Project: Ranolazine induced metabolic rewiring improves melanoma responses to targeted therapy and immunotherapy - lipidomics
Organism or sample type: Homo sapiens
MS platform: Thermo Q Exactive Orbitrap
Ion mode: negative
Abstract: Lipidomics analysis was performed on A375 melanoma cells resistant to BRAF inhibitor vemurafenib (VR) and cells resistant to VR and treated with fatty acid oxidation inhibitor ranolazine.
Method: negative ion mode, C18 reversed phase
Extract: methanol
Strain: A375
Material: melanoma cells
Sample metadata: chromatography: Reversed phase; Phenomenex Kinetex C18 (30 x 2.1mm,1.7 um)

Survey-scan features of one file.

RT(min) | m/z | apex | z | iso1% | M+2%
3.18 | 772.5515 | 1.6e5 | - | - | -
3.18 | 273.0982 | 1.6e5 | - | - | -
3.18 | 744.4971 | 1.4e5 | - | - | -
3.18 | 481.4264 | 1.4e5 | - | - | -
3.18 | 387.2032 | 1.3e5 | - | - | -
3.18 | 635.5623 | 1.3e5 | - | - | -
3.18 | 441.1078 | 1.3e5 | - | - | -
3.18 | 547.5096 | 1.3e5 | - | - | -
3.18 | 301.1299 | 1.2e5 | - | - | -
3.18 | 721.6720 | 1.2e5 | - | - | -
3.18 | 614.3589 | 1.2e5 | - | - | -
3.18 | 521.4942 | 1.2e5 | - | - | -
3.18 | 341.2334 | 1.1e5 | - | - | -
3.18 | 679.6248 | 1.1e5 | - | - | -
3.18 | 401.1818 | 1.1e5 | - | - | -
3.18 | 331.1402 | 1.1e5 | - | - | -
3.18 | 798.5665 | 1.1e5 | - | - | -
3.18 | 691.6613 | 1.1e5 | - | - | -
3.18 | 623.5632 | 1.1e5 | - | - | -
3.18 | 429.2132 | 1.0e5 | - | - | -
3.18 | 357.1558 | 1.0e5 | - | - | -
3.18 | 315.1818 | 1.0e5 | - | - | -
3.18 | 383.2805 | 1.0e5 | - | - | -
3.18 | 722.6756 | 9.9e4 | - | - | -
3.18 | 701.5148 | 9.7e4 | - | - | -
3.18 | 649.6146 | 9.5e4 | - | - | -
3.18 | 565.5204 | 9.4e4 | - | - | -
3.18 | 365.2187 | 9.4e4 | - | - | -
3.18 | 1270.7619 | 9.3e4 | - | - | -
3.18 | 457.2445 | 9.3e4 | - | - | -
3.18 | 443.2289 | 9.3e4 | - | - | -
3.18 | 243.0872 | 9.2e4 | - | - | -
3.18 | 343.1769 | 9.2e4 | - | - | -
3.18 | 459.2605 | 9.1e4 | - | - | -
3.18 | 343.1401 | 9.1e4 | - | - | -
3.18 | 387.1664 | 8.9e4 | - | - | -
3.18 | 475.2552 | 8.9e4 | - | - | -
3.18 | 357.2285 | 8.4e4 | - | - | -
3.18 | 594.3757 | 8.3e4 | - | - | -
3.18 | 523.5098 | 8.3e4 | - | - | -
3.18 | 419.2290 | 8.3e4 | - | - | -
3.18 | 365.1639 | 8.3e4 | - | - | -
3.18 | 637.5779 | 8.0e4 | - | - | -
3.18 | 735.6874 | 7.9e4 | - | - | -
3.18 | 327.2179 | 7.9e4 | - | - | -
3.18 | 361.2234 | 7.8e4 | - | - | -
3.18 | 467.4107 | 7.7e4 | - | - | -
3.18 | 361.1870 | 7.6e4 | - | - | -
3.18 | 467.3743 | 7.5e4 | - | - | -
3.18 | 285.1709 | 7.3e4 | - | - | -
3.18 | 517.2656 | 6.6e4 | - | - | -
3.18 | 405.2131 | 6.5e4 | - | - | -
3.18 | 523.4734 | 6.3e4 | - | - | -
3.18 | 443.2652 | 6.2e4 | - | - | -
3.18 | 369.1920 | 6.1e4 | - | - | -
3.18 | 735.6512 | 6.1e4 | - | - | -
3.18 | 255.0874 | 6.0e4 | - | - | -
3.20 | 473.2823 | 1.5e5 | - | - | -
3.20 | 563.5411 | 1.5e5 | - | - | -
3.20 | 360.2393 | 1.3e5 | - | - | -
3.20 | 461.2397 | 1.2e5 | - | - | -
3.20 | 314.0780 | 1.0e5 | - | - | -
3.20 | 301.1662 | 1.0e5 | - | - | -
3.20 | 299.1869 | 9.9e4 | - | - | -
3.20 | 403.1981 | 9.5e4 | - | - | -
3.20 | 433.2444 | 8.0e4 | - | - | -
3.20 | 473.2397 | 8.0e4 | - | - | -
3.20 | 447.2236 | 7.8e4 | - | - | -
3.20 | 369.2648 | 7.7e4 | - | - | -
3.20 | 425.3276 | 7.6e4 | - | - | -
3.20 | 327.1814 | 7.3e4 | - | - | -
3.20 | 259.0824 | 6.9e4 | - | - | -
3.22 | 763.7189 | 1.2e5 | - | - | -
3.22 | 417.2139 | 9.9e4 | - | - | -
3.22 | 311.2595 | 7.9e4 | - | - | -
3.24 | 1480.0737 | 1.3e5 | - | - | -
3.24 | 696.4996 | 9.6e4 | - | - | -
3.24 | 343.2128 | 8.2e4 | - | - | -
3.24 | 345.2285 | 6.3e4 | - | - | -
3.24 | 403.2338 | 5.8e4 | - | - | -
3.26 | 431.2294 | 1.3e5 | - | - | -
3.26 | 665.6097 | 1.2e5 | - | - | -
3.26 | 397.2234 | 1.0e5 | - | - | -
3.26 | 515.4317 | 1.0e5 | - | - | -
3.26 | 269.1397 | 6.2e4 | - | - | -
3.28 | 1474.0828 | 1.3e5 | - | - | -
3.28 | 515.1270 | 1.2e5 | - | - | -
3.28 | 401.2183 | 1.1e5 | - | - | -
3.30 | 704.5216 | 1.6e5 | - | - | -
3.30 | 838.5976 | 1.2e5 | - | - | -
3.30 | 864.6142 | 1.1e5 | - | - | -
3.30 | 213.0764 | 9.7e4 | - | - | -
3.30 | 153.0910 | 8.6e4 | - | - | -
3.30 | 283.1188 | 8.4e4 | - | - | -
3.30 | 225.1133 | 8.3e4 | - | - | -
3.30 | 399.2024 | 8.1e4 | - | - | -
3.30 | 299.1138 | 6.5e4 | - | - | -
3.32 | 357.1926 | 1.6e5 | - | - | -
3.32 | 719.6565 | 1.3e5 | - | - | -
3.32 | 1461.1139 | 1.2e5 | - | - | -
3.32 | 605.5883 | 9.9e4 | - | - | -
3.32 | 211.1337 | 9.8e4 | - | - | -
3.32 | 271.1917 | 8.8e4 | - | - | -
3.32 | 805.7662 | 8.8e4 | - | - | -
3.32 | 239.1288 | 7.1e4 | - | - | -
3.32 | 355.2128 | 7.0e4 | - | - | -
3.35 | 1488.1329 | 1.5e5 | - | - | -
3.35 | 1485.1082 | 1.2e5 | 1 | 133 | -
3.35 | 313.2387 | 1.1e5 | - | - | -
3.35 | 353.3063 | 6.2e4 | - | - | -
3.37 | 1166.7796 | 1.5e5 | - | - | -
3.37 | 1478.1109 | 1.5e5 | - | - | -
3.37 | 1496.1079 | 1.3e5 | 1 | 71 | -
3.37 | 313.1663 | 1.2e5 | - | - | -
3.37 | 1490.1287 | 1.2e5 | - | - | -
3.37 | 341.1972 | 1.1e5 | - | - | -
3.37 | 623.4901 | 1.0e5 | - | - | -
3.37 | 283.1917 | 1.0e5 | - | - | -
3.37 | 477.2705 | 8.5e4 | - | - | -
3.37 | 385.1873 | 8.5e4 | - | - | -
3.37 | 431.1926 | 6.9e4 | - | - | -
3.39 | 649.5049 | 1.6e5 | - | - | -
3.39 | 826.5591 | 1.1e5 | - | - | -
3.39 | 761.7036 | 1.1e5 | - | - | -
3.39 | 313.1302 | 7.5e4 | - | - | -
3.39 | 297.1345 | 6.5e4 | - | - | -
3.41 | 970.7206 | 1.7e5 | - | - | -
3.41 | 371.2079 | 1.1e5 | - | - | -
3.41 | 809.6020 | 1.0e5 | - | - | -
3.41 | 169.0863 | 1.0e5 | - | - | -
3.41 | 1181.7990 | 9.6e4 | - | - | -
3.41 | 547.4224 | 8.8e4 | - | - | -
3.41 | 489.2709 | 8.3e4 | - | - | -
3.41 | 775.7554 | 7.9e4 | - | - | -
3.43 | 784.5853 | 1.5e5 | - | - | -
3.43 | 415.2342 | 1.3e5 | - | - | -
3.43 | 415.1982 | 1.1e5 | - | - | -
3.43 | 259.1555 | 9.6e4 | - | - | -
3.43 | 287.1502 | 7.8e4 | - | - | -
3.43 | 419.2292 | 6.9e4 | - | - | -
3.45 | 678.5410 | 1.7e5 | - | - | -
3.45 | 716.5582 | 1.4e5 | - | - | -
3.45 | 908.6753 | 1.3e5 | 1 | 67 | -
3.45 | 819.6268 | 1.2e5 | - | - | -
3.46 | 445.2446 | 1.1e5 | - | - | -
3.46 | 283.1558 | 8.1e4 | - | - | -
3.46 | 447.2241 | 8.0e4 | - | - | -
3.48 | 972.7363 | 1.6e5 | - | - | -
3.48 | 375.2031 | 9.0e4 | - | - | -
3.49 | 884.6762 | 1.2e5 | - | - | -
3.49 | 1395.9352 | 1.2e5 | 1 | 76 | -
3.49 | 888.6709 | 1.1e5 | - | - | -
3.49 | 914.6870 | 1.0e5 | - | - | -
3.49 | 952.7035 | 9.4e4 | - | - | -
3.49 | 173.1175 | 5.9e4 | - | - | -
3.50 | 799.6669 | 1.7e5 | 1 | 51 | -
3.50 | 644.5985 | 1.7e5 | - | - | -
3.50 | 689.5349 | 1.6e5 | - | - | -
3.50 | 685.5422 | 1.5e5 | - | - | -
3.50 | 856.6897 | 1.4e5 | - | - | -
3.50 | 861.6813 | 1.3e5 | - | - | -
3.50 | 690.6049 | 1.0e5 | - | - | -
3.50 | 953.6972 | 9.7e4 | - | - | -
3.50 | 433.2082 | 6.4e4 | - | - | -
3.51 | 317.1973 | 7.1e4 | - | - | -
3.52 | 1385.9512 | 1.3e5 | 1 | 75 | -
3.52 | 910.6927 | 1.1e5 | - | - | -
3.52 | 897.7115 | 1.1e5 | - | - | -
3.52 | 886.6961 | 1.0e5 | - | - | -
3.52 | 1435.9677 | 7.5e4 | 1 | 116 | -
3.53 | 810.6826 | 1.6e5 | - | - | -
3.53 | 1347.9345 | 1.4e5 | 1 | 85 | -
3.53 | 1473.9809 | 1.3e5 | 1 | 90 | -
3.54 | 732.5903 | 1.7e5 | - | - | -
3.54 | 954.7190 | 1.5e5 | 1 | 70 | -
3.54 | 850.6365 | 1.5e5 | - | - | -
3.54 | 887.7267 | 1.4e5 | - | - | -
3.54 | 712.4876 | 1.3e5 | - | - | -
3.54 | 747.7243 | 1.2e5 | 1 | 63 | -
3.54 | 1463.9976 | 1.1e5 | 1 | 100 | -
3.54 | 1131.8382 | 9.8e4 | 2 | 107 | -
3.54 | 1118.8300 | 8.3e4 | 2 | 130 | -
3.55 | 725.4951 | 1.5e5 | 2 | 96 | -
3.55 | 639.5581 | 1.1e5 | - | - | -
3.55 | 136.8906 | 8.7e4 | - | - | -
3.55 | 687.5576 | 8.4e4 | - | - | -
3.55 | 916.6998 | 7.5e4 | - | - | -
3.56 | 732.6534 | 1.1e5 | - | - | -
3.57 | 713.4945 | 1.2e5 | 2 | 93 | -
3.57 | 664.6264 | 1.1e5 | - | - | -
3.58 | 726.5025 | 1.4e5 | 2 | 79 | -
3.58 | 137.0710 | 1.3e5 | - | - | -
3.58 | 854.6657 | 1.2e5 | - | - | -
3.58 | 161.5609 | 6.5e4 | - | - | -
3.58 | 383.2811 | 5.8e4 | - | - | -
3.59 | 1109.3473 | 1.4e5 | - | - | -
3.59 | 1120.8442 | 8.2e4 | 2 | 132 | -
3.59 | 489.2714 | 7.6e4 | - | - | -
3.59 | 419.2298 | 7.5e4 | - | - | -
3.60 | 155.9999 | 1.0e5 | - | - | -
